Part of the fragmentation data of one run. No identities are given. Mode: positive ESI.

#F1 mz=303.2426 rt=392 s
(95.0820) 88, (111.1161) 89, (123.1150) 55, (211.2040) 698, (247.0932) 43, (247.2259) 45, (285.2417) 999, (286.2454) 167

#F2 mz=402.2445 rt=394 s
(85.0990) 342, (99.1168) 475, (164.1008) 419, (177.1171) 419, (209.1551) 670, (253.2199) 389, (259.1519) 329, (325.2258) 424, (327.2469) 532, (331.2219) 333, (333.1926) 346, (350.8006) 337, (371.6821) 402, (375.8416) 359, (383.1786) 562, (385.1644) 324, (399.2421) 432, (399.7590) 999

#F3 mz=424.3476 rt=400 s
(133.0849) 75, (177.1126) 45, (239.1499) 100, (407.3370) 999, (408.3399) 258, (409.3447) 51

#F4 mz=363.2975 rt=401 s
(89.0600) 526, (107.0695) 43, (133.0860) 499, (151.0942) 112, (169.1928) 118, (177.1127) 226, (195.1223) 999, (196.1253) 82, (209.0779) 49, (257.2450) 51

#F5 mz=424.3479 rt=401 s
(89.0574) 53, (133.0850) 131, (177.1136) 83, (239.1482) 138, (257.2413) 46, (407.3350) 999, (408.3395) 298, (409.3448) 77

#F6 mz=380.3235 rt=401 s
(89.0577) 41, (133.0829) 118, (177.1116) 59, (195.1218) 205, (363.3101) 999, (364.3127) 148

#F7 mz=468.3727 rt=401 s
(89.0589) 317, (133.0868) 229, (140.0706) 130, (151.1109) 94, (213.2154) 84, (217.1194) 97, (217.1602) 90, (283.1759) 209, (294.2037) 105, (355.2419) 97, (360.8702) 162, (369.8093) 104, (402.7145) 101, (407.3342) 98, (451.3622) 999, (452.3682) 487, (452.4028) 95, (466.7646) 118

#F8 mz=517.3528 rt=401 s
(89.0565) 581, (231.0520) 581, (249.1199) 624, (273.0801) 532, (334.1401) 638, (349.7340) 687, (353.2748) 532, (361.2046) 744, (375.9004) 617, (389.3825) 886, (404.4949) 999, (421.4087) 553, (453.0120) 546, (495.2060) 602, (497.2814) 631, (507.5175) 864, (515.2370) 631, (515.3773) 857

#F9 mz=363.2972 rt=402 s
(89.0627) 999, (133.0885) 663, (133.1692) 319, (151.1021) 267, (168.8494) 77, (177.1119) 581, (195.1220) 275, (257.2406) 280, (335.2043) 271, (336.2143) 301, (341.6759) 461, (353.2036) 301

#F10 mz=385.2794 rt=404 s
(125.1217) 416, (159.1169) 654, (211.0318) 645, (223.0630) 548, (231.1446) 583, (243.2202) 628, (248.9420) 592, (301.0945) 575, (321.0034) 451, (324.3265) 654, (328.2289) 698, (335.0041) 548, (350.2263) 716, (355.7255) 981, (357.7088) 999, (359.2629) 919, (366.3964) 734, (367.7115) 849

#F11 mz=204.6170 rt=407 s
(83.0894) 144, (93.0681) 163, (95.0855) 202, (98.9753) 136, (100.9899) 134, (107.0849) 198, (131.0014) 435, (149.0104) 560, (150.0770) 81, (162.9986) 134, (167.0224) 999, (167.1358) 277, (169.1912) 120, (188.0672) 169, (193.1062) 196, (194.1353) 153, (202.1184) 213

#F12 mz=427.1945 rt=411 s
(93.0675) 330, (142.9466) 999, (197.0863) 999, (235.0829) 721, (272.1530) 710, (275.2038) 957, (281.1800) 772, (297.2043) 680, (325.2084) 937, (347.2458) 113, (369.9796) 525, (388.2154) 875, (396.2304) 989, (411.0111) 422, (425.2911) 639

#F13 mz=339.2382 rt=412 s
(127.9782) 180, (186.0497) 360, (227.0532) 295, (245.0929) 307, (263.1844) 340, (277.0097) 278, (297.1804) 422, (302.0696) 401, (310.3455) 287, (315.1434) 197, (315.1814) 512, (316.1480) 221, (317.1321) 303, (321.1122) 344, (323.0234) 258, (337.1086) 999, (337.1474) 586, (337.2817) 254

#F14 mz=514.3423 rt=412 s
(81.0283) 339, (99.0773) 189, (115.0752) 160, (117.0910) 675, (175.1336) 432, (186.1223) 253, (215.1493) 180, (233.1756) 463, (235.1537) 196, (251.1862) 183, (313.2041) 163, (331.2066) 594, (389.2490) 999, (390.2567) 145, (447.2924) 617, (448.2969) 144, (487.3275) 168, (505.3309) 367

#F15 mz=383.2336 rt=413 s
(107.0697) 999, (108.0727) 95, (120.0628) 92, (125.0837) 104, (159.1145) 115, (187.0258) 359, (189.0122) 113, (238.1078) 111, (245.0798) 125, (293.0845) 77, (303.2860) 82, (335.0606) 113, (337.3382) 71, (346.2028) 85, (347.2020) 115, (359.2443) 106, (377.4409) 85, (381.3452) 58

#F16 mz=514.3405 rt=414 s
(81.0291) 310, (117.0897) 999, (157.0982) 263, (157.1229) 392, (175.1310) 832, (186.1247) 460, (215.1471) 448, (233.1738) 598, (244.1626) 293, (273.1819) 295, (291.2151) 311, (313.1996) 450, (331.2078) 421, (371.2402) 266, (389.2480) 827, (445.2775) 300, (447.2951) 616, (505.3350) 572

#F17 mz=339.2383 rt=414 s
(163.1186) 491, (176.0150) 897, (200.2347) 666, (233.0714) 472, (265.0992) 166, (285.1771) 657, (303.1796) 481, (315.8141) 166, (318.1797) 999, (326.7374) 731, (329.2077) 546, (337.1033) 546, (337.2749) 500

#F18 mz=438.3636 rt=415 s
(107.0733) 56, (133.0831) 142, (239.1476) 999, (240.1519) 94, (241.1528) 58, (253.1906) 48, (393.2403) 54, (421.3515) 205, (422.3467) 78

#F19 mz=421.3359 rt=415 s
(89.0559) 144, (97.1055) 59, (133.0876) 125, (150.0937) 55, (151.0926) 47, (165.0965) 50, (177.1109) 140, (239.1486) 999, (240.1486) 167, (257.2434) 45, (387.2328) 42, (389.7386) 44

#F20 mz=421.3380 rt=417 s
(86.0672) 182, (113.1309) 237, (133.0864) 258, (134.0891) 213, (149.0263) 213, (171.1156) 171, (178.0261) 173, (222.9107) 136, (239.1501) 999, (244.1406) 140, (257.2422) 140, (277.0957) 149, (375.8271) 134, (401.2133) 138, (402.3195) 227, (404.3329) 134, (406.2997) 161, (414.7422) 200

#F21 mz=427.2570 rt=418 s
(89.0568) 55, (133.0842) 137, (151.0963) 605, (152.0999) 54, (347.3169) 999, (348.3170) 303, (409.2255) 40

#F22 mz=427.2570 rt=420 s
(89.0593) 140, (107.0671) 83, (111.1139) 67, (129.0532) 83, (133.0871) 248, (151.0972) 416, (162.0176) 256, (171.0344) 55, (187.0944) 52, (285.1803) 66, (285.2726) 68, (347.2465) 65, (347.3176) 999, (347.3630) 100, (348.3270) 81, (349.3272) 88, (367.2644) 58, (425.2971) 85

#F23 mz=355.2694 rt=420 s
(121.0983) 346, (121.1157) 270, (128.0750) 254, (162.1319) 286, (173.1295) 260, (184.0639) 207, (245.2249) 393, (246.2298) 215, (263.2334) 262, (264.2301) 163, (266.9580) 199, (269.1066) 186, (285.1256) 163, (303.1796) 262, (331.3229) 194, (337.2837) 192, (339.1563) 194, (353.2627) 999

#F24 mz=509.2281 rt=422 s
(113.1373) 172, (163.1505) 176, (253.1808) 278, (269.1786) 324, (271.1946) 569, (289.2027) 466, (341.2828) 169, (359.2638) 259, (403.2696) 353, (429.2856) 704, (429.3582) 176, (430.2927) 319, (447.2976) 999, (448.3055) 178, (453.2855) 166, (462.2522) 178, (491.2136) 203, (502.3448) 172

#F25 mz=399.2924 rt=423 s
(149.0240) 999, (149.0599) 142, (150.0239) 144, (175.1159) 152, (184.0544) 124, (208.0872) 86, (217.1019) 93, (233.1116) 224, (235.0669) 86, (240.0980) 214, (250.0832) 98, (252.0617) 203, (266.0769) 153, (268.0888) 221, (270.1039) 106, (297.1202) 81, (297.3124) 88, (397.2829) 80

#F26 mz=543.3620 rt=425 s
(81.0304) 465, (99.0805) 250, (117.0907) 999, (133.0908) 199, (175.1325) 294, (177.1114) 276, (215.1427) 176, (233.1776) 378, (244.1656) 294, (291.2173) 501, (313.1960) 212, (331.2132) 302, (389.2520) 637, (390.2453) 176, (447.2896) 516, (448.2968) 201, (487.3204) 226, (505.3328) 497

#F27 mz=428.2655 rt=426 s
(162.0194) 999, (164.0148) 69

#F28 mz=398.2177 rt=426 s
(149.0226) 999, (167.0319) 85, (183.1749) 66, (224.0664) 74, (233.1199) 145, (236.0708) 73, (238.0457) 79, (240.1017) 315, (241.1162) 123, (252.0601) 107, (266.0843) 161, (268.0953) 153, (269.0948) 88, (296.1313) 70, (296.2919) 77, (299.2750) 77, (369.1937) 89, (386.7306) 78

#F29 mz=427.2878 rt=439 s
(162.0171) 999, (163.0202) 158, (170.1907) 51, (171.0003) 48, (181.0384) 64, (233.0634) 45, (256.1951) 47, (265.2393) 58, (285.7987) 47, (301.1354) 50, (324.3269) 43, (341.2625) 54, (350.8599) 55, (356.3424) 74, (368.2807) 41

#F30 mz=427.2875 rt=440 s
(87.0428) 57, (162.0182) 999, (163.0253) 83, (180.0344) 69, (189.0173) 63, (219.2089) 77, (299.2640) 80, (305.2081) 69, (309.2819) 59, (314.9400) 92, (324.3248) 52, (325.3330) 63, (342.2833) 101, (378.2295) 94, (384.2300) 80, (402.2569) 73, (422.7164) 53, (425.3207) 78

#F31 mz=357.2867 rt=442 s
(95.0829) 136, (97.0985) 195, (109.1008) 163, (118.0843) 193, (121.0997) 133, (123.1158) 128, (135.1133) 114, (166.1993) 97, (167.1490) 121, (215.1520) 101, (247.2404) 235, (248.2511) 182, (265.2507) 999, (266.2536) 407, (283.2648) 240, (338.2976) 104, (339.2900) 877, (355.3156) 112

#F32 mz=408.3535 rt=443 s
(140.0362) 492, (142.0336) 65, (177.1131) 84, (195.1247) 154, (391.2983) 44, (391.3419) 999, (392.3464) 203, (406.2957) 300

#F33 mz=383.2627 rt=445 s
(105.0690) 362, (109.0426) 82, (147.1126) 431, (273.2670) 487, (297.1659) 164, (309.1095) 211, (367.3068) 297, (368.9548) 78, (369.2032) 323, (381.1972) 340, (381.2167) 336, (381.2778) 999

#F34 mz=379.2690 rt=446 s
(81.0287) 366, (119.0834) 309, (171.0478) 251, (189.0013) 502, (190.9995) 403, (229.0935) 408, (239.0514) 424, (249.1862) 596, (266.9455) 366, (267.0640) 371, (277.0906) 361, (313.2066) 387, (320.1217) 387, (337.1701) 999, (339.1501) 220, (339.2375) 335, (355.1710) 366, (355.2002) 330

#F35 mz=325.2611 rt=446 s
(261.9363) 428, (278.8323) 492, (279.9134) 603, (299.1536) 587, (307.0314) 143, (307.2020) 999, (315.1673) 444

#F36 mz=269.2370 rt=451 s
(115.0736) 230, (135.1132) 275, (143.1045) 171, (149.1564) 166, (163.1415) 55, (177.1568) 150, (181.1871) 256, (185.1496) 135, (191.1727) 138, (205.1961) 130, (214.1924) 228, (227.2302) 43, (233.2244) 897, (234.2248) 240, (251.2386) 999, (252.2387) 214, (267.1560) 135, (269.2392) 268

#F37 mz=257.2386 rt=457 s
(80.9459) 471, (89.0662) 549, (103.0758) 673, (111.0824) 523, (112.0819) 404, (117.0900) 771, (129.0886) 383, (131.1047) 409, (139.1074) 466, (145.1239) 999, (175.1494) 352, (215.8883) 497, (234.8983) 368, (239.0011) 368, (239.2329) 611, (240.1382) 657, (251.9006) 399, (252.9146) 373

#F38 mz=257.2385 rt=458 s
(87.0797) 633, (89.0589) 770, (102.9664) 320, (103.0754) 999, (121.0971) 522, (143.1151) 228, (149.1279) 470, (159.1431) 496, (163.1506) 653, (171.9858) 268, (187.1680) 431, (222.8076) 424, (235.8952) 431

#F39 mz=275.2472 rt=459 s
(165.0459) 169, (221.1036) 245, (233.1690) 186, (257.2520) 999, (272.3069) 44

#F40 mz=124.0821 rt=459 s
(109.9276) 999

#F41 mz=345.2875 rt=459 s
(95.1150) 59, (111.0411) 107, (117.0895) 104, (147.0618) 94, (149.0426) 56, (204.9951) 66, (229.9977) 84, (269.2462) 999, (270.2525) 97, (272.1275) 114, (311.1632) 47

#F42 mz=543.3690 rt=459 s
(155.0673) 269, (177.1204) 390, (178.1166) 311, (223.2052) 378, (263.0763) 281, (267.1610) 407, (321.1872) 390, (369.2321) 462, (451.2422) 365, (471.3499) 269, (499.3443) 420, (500.2278) 269, (523.2701) 336, (534.3005) 361, (540.3685) 596, (540.8613) 999, (541.3994) 537, (541.8524) 348

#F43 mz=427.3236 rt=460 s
(162.0205) 608, (166.0862) 449, (174.0862) 999, (203.1757) 458, (207.0118) 682, (232.2115) 657, (278.0601) 433, (311.2896) 524, (360.8854) 541, (367.1958) 666

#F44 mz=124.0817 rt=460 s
(122.0721) 999

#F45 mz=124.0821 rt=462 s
(123.0917) 89, (124.0337) 101, (124.0866) 999

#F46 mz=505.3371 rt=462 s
(99.0777) 539, (101.0930) 285, (115.0753) 313, (118.0915) 170, (133.0821) 457, (147.1179) 171, (157.1230) 999, (157.1536) 153, (158.1253) 310, (175.1345) 505, (215.1635) 559, (235.1640) 185, (329.2838) 199, (349.2593) 190, (407.3521) 157, (429.2838) 481, (487.8846) 216, (494.3204) 157

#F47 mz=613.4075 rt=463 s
(89.0565) 465, (101.0970) 447, (175.1368) 521, (185.0878) 425, (203.0216) 403, (231.0569) 416, (241.2558) 416, (263.1885) 421, (283.1745) 486, (285.2807) 753, (333.1853) 565, (396.3372) 508, (468.7661) 425, (482.2864) 478, (595.4755) 999, (596.5552) 408, (610.4456) 740, (611.3753) 661

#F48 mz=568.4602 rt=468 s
(81.0272) 418, (85.0963) 441, (87.0433) 543, (99.1124) 301, (133.0865) 999, (193.1478) 363, (224.1207) 297, (233.1732) 609, (281.1891) 320, (313.1934) 378, (329.3036) 659, (341.2236) 340, (359.2699) 375, (405.2053) 305, (435.3618) 305, (511.8468) 394, (551.4717) 609, (564.8142) 351

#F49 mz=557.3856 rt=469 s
(118.1139) 745, (175.1313) 999, (193.1280) 736, (281.1310) 527, (325.3115) 609, (326.3128) 572, (417.2633) 790, (419.3019) 481, (452.2587) 935, (483.3564) 518, (486.2607) 790, (491.2800) 509, (521.3361) 754, (525.3220) 690, (537.0380) 454, (554.4105) 663, (554.4370) 581, (555.4601) 536

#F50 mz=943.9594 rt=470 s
(89.0566) 517, (115.0673) 598, (175.1467) 547, (239.1455) 620, (295.1795) 547, (309.2768) 919, (310.2481) 547, (367.2599) 605, (476.3148) 591, (521.3063) 605, (583.6388) 525, (737.8339) 839, (778.1418) 999, (807.5796) 525, (830.4497) 649, (892.7996) 605, (940.2925) 890, (941.8047) 736

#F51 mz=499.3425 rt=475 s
(187.0017) 311, (197.2197) 413, (226.9493) 362, (243.0835) 352, (280.1522) 178, (288.8628) 306, (319.0592) 362, (328.7245) 306, (390.8535) 265, (452.3909) 352, (452.8275) 234, (453.1808) 219, (461.4435) 336, (462.3279) 438, (473.2492) 505, (479.3547) 214, (480.4562) 301, (497.3725) 999

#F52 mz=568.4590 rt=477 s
(89.0565) 146, (125.1368) 181, (177.1165) 278, (207.0108) 217, (227.0540) 158, (265.1408) 160, (282.2792) 201, (308.9066) 162, (311.2486) 162, (326.8018) 175, (339.3314) 166, (507.4350) 252, (521.2879) 152, (532.4675) 160, (539.3190) 201, (551.4520) 999, (552.2527) 156, (552.4514) 723

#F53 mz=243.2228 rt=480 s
(117.0897) 999, (187.0907) 969, (197.1363) 832

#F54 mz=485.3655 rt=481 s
(173.1182) 155, (185.8883) 210, (241.9086) 163, (273.1907) 121, (349.1447) 149, (413.3312) 210, (421.8666) 145, (428.3193) 96, (429.2879) 172, (432.9438) 86, (447.2529) 116, (448.9425) 118, (455.3315) 278, (476.7170) 151, (482.3032) 118, (482.5674) 180, (483.3729) 656, (485.3725) 999

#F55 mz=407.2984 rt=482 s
(80.9425) 470, (124.8390) 97, (140.0378) 999, (142.0300) 437, (255.2039) 335, (323.1153) 97, (326.8493) 346, (386.8533) 416, (389.7720) 443, (390.8382) 194, (405.3326) 513, (405.3965) 524

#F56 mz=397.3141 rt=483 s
(99.1148) 224, (133.9753) 183, (149.9876) 42, (184.0276) 197, (237.2249) 222, (345.8800) 139, (359.0186) 206, (391.1276) 81, (395.2522) 173, (395.3115) 999

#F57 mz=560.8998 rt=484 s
(99.0799) 999, (100.0842) 233, (115.0898) 196, (116.0758) 176, (117.0890) 631, (157.1218) 922, (158.1257) 190, (175.1338) 821, (215.1301) 202, (215.1644) 366, (233.1715) 542, (273.2054) 437, (291.2166) 247, (389.2884) 170, (429.2848) 221, (482.3629) 192, (501.3127) 188, (559.3663) 221

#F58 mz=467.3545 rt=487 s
(83.0853) 999, (107.0836) 902, (174.0195) 884, (176.9932) 654, (180.8600) 734, (209.8983) 407, (214.9477) 416, (232.0246) 442, (331.2240) 486, (414.4429) 274, (436.3672) 327, (465.3554) 822

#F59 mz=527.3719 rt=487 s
(80.9492) 808, (83.0865) 791, (116.0778) 999, (211.2529) 226, (311.7795) 547, (428.3181) 591, (447.7237) 556, (459.3687) 530, (469.4008) 287, (482.6837) 478, (499.3459) 252, (508.3387) 608, (509.1927) 426, (511.2214) 556, (521.2628) 269, (523.9465) 347, (525.3776) 278, (525.4160) 826

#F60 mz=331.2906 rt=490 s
(118.0730) 701, (149.0524) 202, (162.9233) 740, (196.0930) 557, (227.1254) 999, (282.9037) 596, (284.8147) 413, (308.9098) 586

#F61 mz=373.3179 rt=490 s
(85.0993) 177, (117.0908) 306, (129.0531) 177, (158.1685) 137, (257.2446) 197, (257.9773) 60, (287.8064) 65, (297.2756) 999, (298.2485) 110, (298.2801) 489, (298.8163) 60, (299.0918) 82, (333.8195) 102, (373.3167) 154

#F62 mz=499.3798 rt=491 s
(171.0958) 617, (184.8911) 433, (194.0837) 642, (202.9690) 484, (242.8455) 566, (260.1654) 516, (274.1662) 484, (345.1342) 464, (372.7395) 433, (389.3167) 668, (395.3128) 426, (419.3785) 999, (420.3749) 585, (429.2267) 382, (433.1782) 426, (491.2863) 630, (496.4703) 312, (497.3850) 337

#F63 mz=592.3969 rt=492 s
(81.0295) 402, (99.0800) 466, (101.0946) 240, (115.0738) 217, (117.0904) 634, (157.1218) 999, (159.1374) 144, (175.1322) 464, (177.1112) 142, (206.1355) 209, (215.1612) 248, (233.1727) 495, (234.1829) 202, (235.1607) 219, (273.2075) 325, (371.2504) 134, (372.2456) 152, (429.2849) 239

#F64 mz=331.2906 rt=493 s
(88.1252) 139, (113.0237) 488, (120.0450) 991, (153.1817) 999, (162.8942) 612, (196.0654) 395, (216.0775) 550, (271.2456) 945, (287.2390) 867, (297.1787) 465, (313.2965) 558, (317.2988) 535, (329.1623) 767, (329.1868) 395

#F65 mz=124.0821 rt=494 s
(123.0883) 59, (124.0347) 103, (124.0862) 999, (124.1087) 162

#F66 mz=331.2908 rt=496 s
(99.0600) 512, (113.0783) 672, (229.1918) 538, (280.2322) 916, (303.8219) 672, (313.2835) 999, (314.2830) 773

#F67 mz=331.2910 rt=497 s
(95.0310) 296, (143.9879) 213, (147.0817) 325, (159.1142) 213, (162.8983) 245, (240.2210) 69, (270.8433) 209, (290.2598) 220, (312.9842) 238, (313.2869) 999, (329.1674) 289

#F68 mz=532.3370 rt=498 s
(89.0554) 678, (96.0405) 678, (101.0919) 999, (107.0679) 815, (153.9894) 815, (169.0799) 898, (185.8860) 742, (284.8193) 989, (315.2376) 541, (512.6763) 651, (529.3717) 477, (529.4121) 229, (530.3407) 632, (530.3801) 871

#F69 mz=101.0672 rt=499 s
(100.0763) 135, (101.0707) 999, (101.1069) 104, (101.2844) 24

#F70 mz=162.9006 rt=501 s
(132.9571) 999

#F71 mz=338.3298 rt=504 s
(81.0688) 283, (109.0964) 366, (113.0933) 232, (114.0926) 235, (142.1226) 259, (167.1361) 290, (184.1619) 252, (195.1719) 277, (199.1850) 187, (221.2328) 280, (226.2121) 280, (240.2258) 252, (266.2515) 194, (282.2710) 194, (303.3123) 207, (321.3130) 999, (322.3188) 401, (327.3331) 55

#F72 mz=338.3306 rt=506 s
(83.0835) 999, (97.0712) 663, (139.1055) 269, (173.0652) 479, (173.1294) 118, (205.2097) 730, (212.2062) 546, (262.8597) 328, (271.0593) 227, (303.3031) 714, (318.8663) 638, (321.3227) 588

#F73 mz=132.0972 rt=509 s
(86.0450) 675, (101.0079) 668, (106.0157) 837, (111.0204) 844, (112.0169) 648, (117.9597) 655, (120.0305) 668, (128.9594) 452, (132.0979) 999

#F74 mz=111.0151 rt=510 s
(110.0721) 849, (110.0962) 519, (110.8882) 144, (111.0644) 624, (111.0878) 999, (111.1142) 681

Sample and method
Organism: Homo sapiens
Mass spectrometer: maXis
Run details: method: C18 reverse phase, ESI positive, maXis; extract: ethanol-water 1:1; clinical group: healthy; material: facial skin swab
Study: Shiseido skin samples
Keywords: skin, beauty products
MassIVE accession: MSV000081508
